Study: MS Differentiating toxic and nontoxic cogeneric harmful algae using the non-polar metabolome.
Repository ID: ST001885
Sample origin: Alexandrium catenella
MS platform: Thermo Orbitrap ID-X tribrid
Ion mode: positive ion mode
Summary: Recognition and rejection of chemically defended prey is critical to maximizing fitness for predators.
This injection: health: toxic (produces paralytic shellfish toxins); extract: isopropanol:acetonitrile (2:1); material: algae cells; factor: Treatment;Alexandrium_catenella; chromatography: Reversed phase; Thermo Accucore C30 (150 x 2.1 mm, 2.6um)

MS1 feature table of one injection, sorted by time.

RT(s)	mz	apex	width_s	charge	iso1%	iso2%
480	1830.470	4.9e5	3	-	-	-
481	874.767	1.1e6	4	-	-	-
481	1779.444	8.6e5	10	1	74	70
481	1805.462	6.2e5	6	-	-	-
481	1046.817	4.3e5	3	-	-	-
482	1801.513	1.3e6	4	1	48	-
482	1410.051	6.0e5	4	-	-	-
482	917.700	4.4e5	2	-	-	-
482	1749.489	4.0e6	3	1	111	69
482	928.833	3.7e6	4	1	73	-
482	924.802	3.4e6	3	1	74	29
482	1776.507	1.9e6	3	1	70	-
482	849.695	1.8e6	3	1	72	-
482	1728.429	9.1e5	3	1	130	70
482	1703.419	5.9e5	6	1	98	-
482	1138.901	4.5e5	5	-	-	-
483	1724.472	3.8e6	6	1	62	33
483	882.755	3.2e6	6	1	65	16
483	1698.463	2.8e6	6	-	-	-
483	832.739	2.4e6	4	1	58	22
483	806.723	1.9e6	7	1	52	-
483	1754.444	1.2e6	3	1	81	-
483	1827.525	5.8e5	6	-	-	-
483	1092.895	5.7e5	5	-	-	-
483	1500.125	4.0e5	3	1	107	-
483	1270.974	1.6e6	3	1	50	26
483	1285.993	1.5e6	2	1	41	-
483	974.838	1.1e6	4	1	56	-
483	1189.920	9.9e5	8	-	-	-
483	1206.854	9.0e5	4	-	-	-
483	1205.851	6.9e5	3	-	-	-
483	1587.482	5.7e5	4	1	128	76
483	948.822	4.9e5	4	-	-	-
484	1652.400	1.0e6	3	1	122	83
484	1678.414	8.6e5	7	-	-	-
484	1284.990	7.9e5	3	-	-	-
484	1627.388	6.6e5	5	-	-	-
484	1677.473	5.5e5	2	-	-	-
484	1680.423	5.2e5	7	-	-	-
484	1686.462	5.2e5	3	-	-	-
